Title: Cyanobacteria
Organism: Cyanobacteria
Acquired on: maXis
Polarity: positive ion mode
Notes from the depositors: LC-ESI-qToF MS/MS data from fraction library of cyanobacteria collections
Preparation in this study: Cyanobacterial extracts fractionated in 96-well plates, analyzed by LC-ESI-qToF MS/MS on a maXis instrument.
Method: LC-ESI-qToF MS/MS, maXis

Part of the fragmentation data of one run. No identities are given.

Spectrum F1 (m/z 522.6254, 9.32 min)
139.0722 682
152.0699 658
226.0684 573
270.3124 573
295.1183 573
295.2278 585
306.1853 694
320.8836 573
333.1490 597
383.8359 597
388.8528 694
389.8368 682
420.7641 609
435.5357 621
451.2130 609
456.8448 621
471.2156 585
483.3422 731
485.7705 658
507.4343 573
520.3060 999
520.3544 633

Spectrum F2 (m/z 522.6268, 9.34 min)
177.1186 354
214.1518 403
226.9429 346
227.0479 354
251.0582 378
252.8790 475
263.0686 363
277.1326 371
296.1756 411
320.9476 427
372.1309 435
379.7523 443
388.7213 363
388.8635 427
455.2337 363
506.5736 354
510.7841 354
518.9128 411
520.3655 363
520.4646 419
520.5765 999
520.6235 515

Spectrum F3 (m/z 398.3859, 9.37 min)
106.0840 317
106.1137 67
120.0919 68
165.0925 68
165.1564 73
170.0131 64
237.1718 86
252.1884 76
283.2664 88
287.9918 79
309.2189 67
362.1888 72
365.3175 121
366.3350 999
367.3373 443
368.3069 86
368.3498 69
380.3498 387
381.3490 101
382.3204 133
383.3260 216
384.3265 91

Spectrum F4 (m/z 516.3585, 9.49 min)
158.9798 173
162.0131 324
173.1576 160
206.0417 509
211.1107 151
219.0489 999
220.0603 157
221.0663 145
227.1293 185
243.1777 148
247.9558 157
248.0546 248
274.0683 851
282.0317 157
285.1252 166
289.0810 257
315.0213 148
316.1173 160
319.7904 145
441.2997 182
466.3210 293
498.3217 251

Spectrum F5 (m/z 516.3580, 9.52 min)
113.1294 115
162.0282 117
188.0309 117
206.0451 175
219.0487 407
220.0494 108
226.9587 120
227.9549 120
243.9355 108
251.0382 141
274.0695 999
275.0708 438
313.2011 110
453.2155 113
472.1671 110
498.3192 237
498.3656 127
499.8418 113
507.3587 113
513.3342 141
513.3717 151
514.3119 146

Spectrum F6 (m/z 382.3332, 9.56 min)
109.1015 823
147.9433 706
157.0984 862
166.0791 881
173.0713 706
173.1315 745
187.1424 686
190.9984 999
241.0936 686
256.1268 745
269.1830 862
269.2352 804
305.1664 881
341.2191 862
367.3291 568
379.1951 706
380.2473 901

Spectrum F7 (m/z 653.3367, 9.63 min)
144.9973 453
223.8090 437
233.0828 420
237.0589 411
380.9136 403
397.1451 470
424.2502 479
430.5248 411
465.2344 949
466.2430 688
492.2249 605
503.2432 999
549.2818 688
566.2860 739
567.2989 731
579.4215 437
593.2704 755
606.2618 495
612.2356 462
620.9070 453
621.4255 428
635.2806 722

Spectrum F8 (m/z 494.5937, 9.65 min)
153.0016 597
156.9909 517
170.0393 505
186.1225 643
197.0834 448
214.1492 505
223.9191 482
226.2571 482
226.9406 999
240.2664 574
241.2787 471
252.1129 459
271.3060 494
294.9374 471
311.1789 517
379.8343 448
416.3018 448
447.3069 459
478.3759 666
479.3951 677
491.2896 471
491.3320 517

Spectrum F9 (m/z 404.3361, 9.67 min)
107.0899 133
117.0666 114
125.1298 116
149.1316 112
151.1110 194
159.1141 112
205.1924 317
220.2116 141
241.1982 190
247.2436 223
270.9061 119
271.2076 119
289.2480 157
358.3234 118
365.3200 249
366.3272 210
372.3440 129
383.3319 388
384.3326 586
401.3390 999
402.2596 398
402.3433 468

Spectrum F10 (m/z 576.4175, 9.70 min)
158.9608 401
213.9977 350
226.9526 350
232.1204 350
233.1131 384
243.9385 350
373.1609 341
474.3490 350
488.2160 427
503.2468 350
505.8174 350
507.4032 350
515.2566 341
565.3951 436
565.9044 469
573.3860 999
573.4310 666
573.9089 393
574.3300 367
574.4960 529
574.8071 487
574.9073 461

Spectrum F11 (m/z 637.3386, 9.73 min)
226.9495 216
430.9112 317
447.2232 117
459.2212 207
473.2295 244
486.2125 149
499.2143 173
503.2483 218
504.2543 132
515.2659 237
522.3130 136
531.2740 138
549.2908 151
559.2662 999
560.2716 453
561.2825 183
587.2662 244
588.2629 183
619.2906 356
620.2974 192
621.2822 130
635.4252 130

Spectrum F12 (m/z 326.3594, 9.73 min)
107.0839 384
158.1503 594
172.1691 321
174.8563 286
176.1932 321
242.8582 300
256.2615 999
257.2603 908
286.3103 475
324.2837 321
324.6637 245

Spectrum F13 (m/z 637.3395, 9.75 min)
172.9194 285
191.1386 251
227.9523 285
295.1975 320
312.3037 246
362.9201 600
430.9106 364
473.2359 384
474.2379 384
518.2342 246
531.2349 443
532.3428 266
549.2729 320
550.3056 448
554.8755 280
559.2673 885
560.2739 399
561.2747 472
587.2589 413
588.2601 939
619.2876 999
620.2897 517

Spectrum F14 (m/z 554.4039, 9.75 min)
142.9317 440
158.9648 412
202.0800 449
221.2262 486
251.1519 357
314.3506 422
349.2063 476
362.9325 403
388.2436 394
424.3774 394
488.7928 394
491.3130 495
533.0226 422
533.3782 495
534.5447 486
543.3867 467
543.8734 596
543.9081 394
551.3546 999
551.8698 412
552.3669 440
552.8989 449

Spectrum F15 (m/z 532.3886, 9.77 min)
109.0972 352
159.9650 320
188.0992 320
189.0530 308
220.8414 314
226.9543 421
227.9549 333
254.1429 999
314.2376 339
448.9715 314
466.3658 390
486.3931 320
495.8496 314
521.3621 886
521.8649 578
522.3643 383
529.3110 346
529.3730 402
529.8165 327
530.3170 320
530.3845 484
530.5486 408

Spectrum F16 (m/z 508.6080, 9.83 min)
165.0855 545
169.1248 506
176.1010 519
180.0663 558
189.1300 636
226.9453 584
235.1205 636
256.3023 506
270.3149 519
284.2929 545
284.3319 999
397.2410 740
427.3970 506
439.1563 571
439.2250 649
441.3298 558
470.3102 545
477.3416 506
488.9960 519
504.8300 519
505.3290 986
506.3426 493

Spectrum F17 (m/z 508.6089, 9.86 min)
97.0983 599
140.9992 685
144.0787 813
163.0765 913
199.1036 557
210.1134 699
227.1417 642
228.8005 528
270.3110 585
277.1701 699
277.7336 514
307.1761 514
318.7881 628
359.7965 599
374.1892 528
374.2238 571
397.2251 585
403.1815 571
463.3154 628
493.3894 756
505.3320 999
505.3720 528

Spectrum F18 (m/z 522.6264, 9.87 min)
159.1179 478
221.2528 391
226.9434 417
263.1982 391
270.3164 999
271.3193 652
272.3366 460
310.3055 547
319.8083 391
320.8608 747
441.0991 391
455.2516 469
464.1060 426
478.3458 391
480.6775 408
485.3096 417
488.3345 417
489.8010 426
503.3188 460
519.3610 704
519.4148 452
520.5786 574

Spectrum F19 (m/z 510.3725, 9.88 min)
159.1204 69
217.1070 78
222.1418 63
226.9524 75
272.1198 60
297.3076 69
329.2449 72
372.1662 69
372.2084 60
427.2358 64
443.8748 67
468.8043 86
469.2267 57
470.3181 61
490.2283 78
500.3405 75
507.3013 176
507.3356 138
507.4032 58
508.3344 104
508.4477 80
508.5815 999

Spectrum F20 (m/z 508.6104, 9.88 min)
156.9885 683
158.9622 746
187.0742 620
219.2118 531
219.9904 493
256.2955 671
269.0065 569
270.2778 493
270.3181 481
300.0077 519
304.9055 607
322.3118 594
343.6681 645
348.3922 544
373.2151 493
380.2808 582
395.2080 658
439.1491 999
463.3154 911
505.3435 519
506.3238 493
506.5729 962

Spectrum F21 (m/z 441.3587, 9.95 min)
136.9678 648
167.0702 999
171.0659 841
191.1465 648
211.1451 841
219.1349 894
226.9491 614
306.8953 718
329.2516 718
368.3474 771
375.3208 771
385.3464 718
404.1520 648
429.9876 736
438.2689 823
439.1443 648
439.3065 491
439.3337 859
439.4921 982

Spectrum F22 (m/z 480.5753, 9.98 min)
166.0476 156
201.0253 149
218.9194 130
236.0388 234
262.9197 145
265.9069 186
279.1936 149
325.2330 152
354.8962 137
371.1597 130
441.3298 999
442.3392 312
442.3902 305
443.3362 137
465.4002 186
470.3035 145
477.2721 100
477.3131 178
477.4522 156
478.2528 197
478.3223 134

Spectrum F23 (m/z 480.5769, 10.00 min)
164.1067 130
166.0481 142
219.1698 122
226.9502 167
283.1315 190
310.1291 127
345.9027 142
352.1643 133
397.6793 156
411.3387 175
415.0629 130
430.9943 127
441.2480 125
441.3296 999
442.3326 399
443.3381 156
445.2706 161
448.2532 125
458.2956 147
477.3178 215
477.3921 127
478.0394 156

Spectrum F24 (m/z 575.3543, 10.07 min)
135.0439 454
136.0495 214
138.0895 556
166.0827 424
166.1097 203
167.0859 383
189.0777 240
219.1087 252
226.9472 301
248.0886 924
283.8396 203
299.1878 210
306.8893 252
363.3041 207
404.3209 349
405.3699 222
441.3300 301
507.1334 323
528.3231 225
539.3411 334
540.3543 338
573.4097 999

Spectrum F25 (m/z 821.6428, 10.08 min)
147.0851 836
158.9634 726
166.0892 726
313.2611 836
320.8556 981
346.9264 836
348.7935 927
351.2346 999
362.9286 745
383.2713 799
466.5231 745
469.1491 745
493.3532 818
497.3071 981
529.2292 726
536.7972 854
670.4261 726
675.1240 763
724.4386 981
733.4501 963
818.5850 854
819.4667 981

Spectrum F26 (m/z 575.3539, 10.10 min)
134.0579 307
135.0410 442
138.0899 356
158.9619 267
165.8096 175
166.0834 999
173.1523 432
175.1379 211
177.0182 208
226.9505 527
248.0885 728
279.1312 234
306.8940 171
357.1579 171
372.2850 204
398.1728 201
404.3102 485
405.3170 251
441.3327 277
456.8537 185
573.3568 277
573.4103 936

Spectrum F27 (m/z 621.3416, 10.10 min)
263.1335 149
282.2840 195
288.9218 152
418.8722 156
447.2018 166
447.9344 178
459.2102 276
460.2200 295
461.2309 324
462.2253 152
487.2602 156
502.2384 156
533.2505 152
539.7751 166
561.2847 999
562.2899 646
589.2670 182
593.2750 409
617.6149 166
619.4011 292
619.4388 256
619.5455 237

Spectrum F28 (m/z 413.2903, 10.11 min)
136.9842 518
159.1579 518
171.0088 607
173.1287 720
243.0410 506
299.2324 518
301.1406 986
303.1493 544
305.8304 720
343.2179 468
372.1667 670
396.0945 480
410.4713 986
411.2600 797
411.3047 720
411.4749 999

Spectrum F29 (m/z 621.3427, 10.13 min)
146.1139 172
413.2633 163
414.2609 119
431.1875 129
447.2177 206
459.2076 209
460.2223 323
461.2277 327
462.2315 187
488.2636 143
504.2466 119
533.2510 194
534.2554 165
547.2755 117
561.2819 999
562.2853 611
563.2849 189
564.3327 106
575.2766 106
593.2739 243
594.2777 114
619.4337 145

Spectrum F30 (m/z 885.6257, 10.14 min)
189.1264 34
226.9491 59
281.0893 33
294.9437 34
370.0258 31
382.8340 36
389.2354 43
413.2638 290
413.3661 32
414.2713 95
490.3019 32
494.5627 628
495.2964 999
495.3786 31
495.5646 281
495.7564 32
496.3015 413
496.5759 71
497.1966 31
497.3055 68
643.2181 33
881.6127 31
